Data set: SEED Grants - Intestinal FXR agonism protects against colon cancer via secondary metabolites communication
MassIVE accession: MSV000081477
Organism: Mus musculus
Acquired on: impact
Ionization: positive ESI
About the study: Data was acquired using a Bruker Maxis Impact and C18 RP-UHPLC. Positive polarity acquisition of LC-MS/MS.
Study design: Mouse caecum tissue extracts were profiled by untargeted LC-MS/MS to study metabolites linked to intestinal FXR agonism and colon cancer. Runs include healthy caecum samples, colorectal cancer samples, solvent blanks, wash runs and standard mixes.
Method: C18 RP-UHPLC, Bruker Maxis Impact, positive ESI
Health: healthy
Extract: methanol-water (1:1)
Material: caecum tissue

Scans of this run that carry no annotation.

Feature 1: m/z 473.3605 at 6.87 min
91.0577 (8), 93.0709 (6), 115.0787 (7), 121.1011 (7), 131.0891 (8), 135.0569 (8), 135.0789 (6), 137.0571 (6), 139.0235 (30), 152.0314 (16),
162.0973 (6), 163.1102 (6), 166.0947 (6), 169.1041 (11), 184.0981 (10), 185.1286 (6), 187.1479 (9), 189.0062 (6), 195.0483 (8), 199.0280 (6),
201.0081 (8), 229.0710 (6), 229.1967 (6), 251.2044 (14), 265.2060 (7), 275.0928 (6), 356.1676 (8), 371.0875 (6), 397.1966 (8), 411.1642 (7),
424.2082 (6), 433.2957 (6), 451.2916 (8), 457.3256 (6), 471.3039 (8), 473.3570 (100)

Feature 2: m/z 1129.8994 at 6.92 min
323.2729 (6), 341.2834 (15), 359.2939 (100), 360.2980 (24)

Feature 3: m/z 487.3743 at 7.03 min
107.0808 (4), 111.0293 (5), 119.0840 (8), 121.1026 (4), 121.1245 (4), 124.0344 (4), 135.1154 (7), 138.0994 (5), 147.1171 (8), 157.1059 (3),
161.1335 (5), 164.9839 (3), 165.1698 (4), 181.1354 (4), 182.0779 (4), 182.9773 (4), 192.0711 (5), 203.0221 (5), 211.1172 (3), 224.0320 (4),
227.1422 (5), 242.0322 (4), 248.0781 (4), 256.1886 (4), 260.1762 (4), 287.2003 (4), 303.2143 (4), 315.0958 (5), 337.1429 (3), 348.1363 (4),
415.2600 (5), 429.2042 (4), 469.3713 (3), 484.3227 (4), 485.3243 (11), 487.3740 (100)

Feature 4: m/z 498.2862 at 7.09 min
196.1114 (7), 197.1177 (47), 198.1218 (9), 210.1268 (10), 211.1336 (100), 212.1377 (14), 498.2860 (30)

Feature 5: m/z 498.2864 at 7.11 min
196.1133 (13), 197.1174 (52), 198.1207 (10), 210.1269 (14), 211.1336 (100), 212.1366 (10), 498.2894 (23)

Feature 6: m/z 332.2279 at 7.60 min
88.9538 (43), 91.0545 (50), 105.0356 (93), 128.0692 (31), 131.0832 (37), 134.1060 (34), 140.9503 (36), 149.0590 (64), 150.9603 (30), 151.1424 (35),
174.9869 (52), 185.0098 (40), 193.0607 (34), 195.0179 (32), 203.1323 (35), 204.8923 (36), 210.9207 (40), 226.0422 (42), 230.8795 (33), 239.0553 (45),
253.2074 (33), 271.1318 (32), 281.0371 (44), 289.1428 (31), 313.1781 (33), 326.8393 (40), 329.1899 (32), 330.2073 (36), 332.2306 (100)

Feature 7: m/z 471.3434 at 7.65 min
107.0854 (1), 119.0836 (2), 131.0862 (2), 149.1328 (2), 150.0597 (1), 151.0738 (9), 152.0770 (2), 153.0790 (1), 172.9967 (1), 207.0658 (1),
212.0337 (1), 213.0863 (3), 216.0484 (1), 224.0533 (1), 276.1658 (1), 319.2733 (1), 321.2764 (31), 321.3276 (1), 322.2774 (5), 471.3430 (100)

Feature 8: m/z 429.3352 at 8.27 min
103.0546 (6), 120.0805 (100), 121.0845 (10), 149.0565 (10), 166.0869 (25), 167.0885 (4), 189.1657 (5), 324.3315 (4)

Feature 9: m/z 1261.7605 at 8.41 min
126.0561 (6), 138.0538 (7), 186.0762 (29), 204.0863 (52), 205.0885 (5), 366.1389 (100), 367.1432 (13)

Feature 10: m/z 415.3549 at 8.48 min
133.0349 (4), 151.0762 (100), 152.0794 (10), 177.0924 (12), 191.1060 (38), 192.1151 (4), 205.1219 (15)

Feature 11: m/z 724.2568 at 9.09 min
101.0723 (5), 133.9727 (6), 161.0922 (5), 173.1341 (5), 195.1405 (4), 213.9087 (5), 247.1308 (5), 259.2040 (5), 262.9980 (6), 284.8138 (6),
286.8052 (4), 311.2549 (5), 320.2539 (6), 333.1693 (6), 335.0791 (5), 339.2716 (5), 347.2188 (5), 403.3668 (5), 433.1221 (5), 472.1735 (5),
495.0879 (5), 512.6951 (5), 536.7567 (5), 539.4073 (5), 558.4266 (4), 559.3611 (4), 585.0646 (5), 586.3618 (5), 642.8723 (4), 667.2040 (10),
669.2170 (6), 683.2371 (100), 684.2315 (46), 685.2324 (49), 685.3322 (5), 686.2292 (16)

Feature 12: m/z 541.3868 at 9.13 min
111.0769 (3), 131.0911 (3), 136.0864 (2), 147.1177 (3), 149.0518 (3), 175.1093 (2), 176.1133 (3), 177.0868 (39), 178.0997 (3), 179.0925 (5),
189.1236 (17), 191.1044 (3), 192.1122 (3), 195.0972 (5), 203.1399 (4), 205.0834 (5), 206.0885 (4), 231.1728 (2), 233.1225 (9), 233.1891 (3),
240.0988 (4), 243.9997 (3), 248.1358 (3), 254.1060 (4), 270.8150 (2), 276.1711 (16), 283.2573 (4), 303.2155 (3), 308.1545 (3), 329.1491 (3),
439.2658 (3), 447.1006 (3), 484.9933 (2), 501.7445 (2), 539.3694 (7), 541.3870 (100)

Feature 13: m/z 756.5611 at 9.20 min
158.9647 (6), 161.9661 (5), 184.0727 (52), 184.8868 (5), 223.1001 (5), 243.2072 (5), 325.1920 (6), 329.8495 (6), 358.9545 (7), 371.1455 (5),
375.1383 (6), 379.2446 (6), 393.3187 (5), 399.3522 (5), 441.2994 (5), 447.3518 (5), 455.3433 (6), 471.2910 (5), 519.8963 (6), 595.6426 (5),
645.4021 (5), 657.4920 (5), 756.5561 (100)

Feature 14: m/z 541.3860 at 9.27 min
119.0849 (4), 120.0457 (2), 123.1178 (2), 147.1142 (2), 150.0606 (2), 152.0259 (2), 152.1126 (2), 163.0700 (3), 166.0625 (4), 177.0854 (9),
189.1329 (3), 191.0711 (2), 205.0818 (7), 208.1020 (2), 211.1518 (2), 219.0975 (5), 220.1081 (3), 221.1202 (2), 222.1212 (2), 233.1113 (2),
236.2315 (2), 264.2440 (2), 274.1798 (2), 276.1692 (5), 277.1867 (2), 280.2362 (2), 284.8228 (2), 288.2122 (2), 313.0297 (2), 317.2433 (3),
352.8227 (2), 355.2588 (2), 366.7515 (2), 441.2934 (2), 539.3739 (2), 541.3844 (100)

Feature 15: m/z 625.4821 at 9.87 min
393.9680 (5), 477.9902 (5), 540.0098 (17), 622.0294 (100), 623.0335 (41), 623.4691 (6), 625.4775 (15)

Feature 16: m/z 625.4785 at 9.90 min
393.9709 (7), 455.9904 (6), 477.9936 (5), 540.0027 (18), 541.0118 (8), 558.0178 (5), 622.0303 (100), 623.0338 (58), 623.4692 (4), 625.4772 (26)

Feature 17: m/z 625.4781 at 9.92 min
475.9887 (5), 477.9899 (11), 540.0033 (15), 541.0126 (5), 558.0132 (6), 622.0292 (100), 623.0297 (60), 623.4647 (6), 625.4789 (18)

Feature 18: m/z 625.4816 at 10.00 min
540.0068 (14), 622.0299 (100), 623.0366 (40), 625.4785 (22)

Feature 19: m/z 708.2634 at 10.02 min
433.1244 (8), 651.2048 (17), 652.2015 (5), 667.2389 (100), 667.7452 (8), 668.2385 (48), 668.7430 (10), 669.2357 (56), 670.2316 (15), 671.2112 (6),
685.2458 (12), 686.2499 (6), 708.2630 (7)

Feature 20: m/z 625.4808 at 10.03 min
233.1489 (5), 393.9717 (8), 475.9951 (4), 477.9905 (11), 540.0079 (16), 541.0078 (8), 558.0084 (5), 622.0297 (100), 623.0301 (55), 625.4777 (35)

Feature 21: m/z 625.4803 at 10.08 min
233.1500 (6), 332.2310 (7), 475.9936 (5), 477.9889 (7), 478.9909 (4), 540.0093 (13), 541.0036 (6), 622.0287 (100), 623.0344 (47), 625.4791 (50)

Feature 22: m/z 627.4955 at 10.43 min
145.9018 (6), 156.9822 (6), 157.0018 (7), 165.1667 (6), 175.0319 (7), 190.0429 (5), 192.1091 (5), 194.0789 (6), 203.1802 (6), 208.9143 (7),
232.0735 (5), 250.2204 (7), 279.1268 (6), 293.0014 (5), 309.0511 (6), 310.3165 (6), 319.2667 (5), 325.1021 (5), 328.7722 (6), 332.2351 (10),
334.2646 (7), 335.8955 (5), 346.3071 (5), 416.8527 (5), 428.1700 (6), 456.3427 (5), 489.0071 (5), 592.4352 (5), 624.0258 (5), 627.4932 (100)

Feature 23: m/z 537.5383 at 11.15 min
281.2949 (19), 282.2768 (100), 283.2834 (20), 299.3045 (21)

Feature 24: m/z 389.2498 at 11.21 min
118.1026 (8), 147.0014 (7), 157.1007 (8), 162.0103 (7), 189.1092 (6), 225.0397 (8), 229.1064 (6), 230.1453 (6), 252.1047 (6), 277.1760 (5),
287.1430 (7), 330.2983 (5), 332.2160 (6), 386.9762 (6), 387.2305 (17), 387.2759 (14), 389.2501 (100)

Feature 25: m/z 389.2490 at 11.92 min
162.0640 (8), 215.0836 (5), 237.1126 (6), 317.2056 (6), 341.2114 (6), 387.2357 (12), 387.2702 (11), 389.2479 (100)

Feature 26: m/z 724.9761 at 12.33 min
582.0192 (9), 637.9471 (6), 681.9510 (12), 683.9545 (21), 685.9537 (8), 701.9627 (100), 702.9669 (13), 703.9596 (39), 711.9637 (8), 713.9517 (4)

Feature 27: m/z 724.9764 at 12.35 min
582.0170 (13), 602.0175 (8), 637.9462 (8), 663.9459 (5), 681.9534 (14), 683.9518 (22), 685.9479 (11), 701.9633 (100), 702.9647 (15), 703.9611 (46),
704.9528 (6), 711.9572 (19), 713.9520 (7), 724.9764 (6)
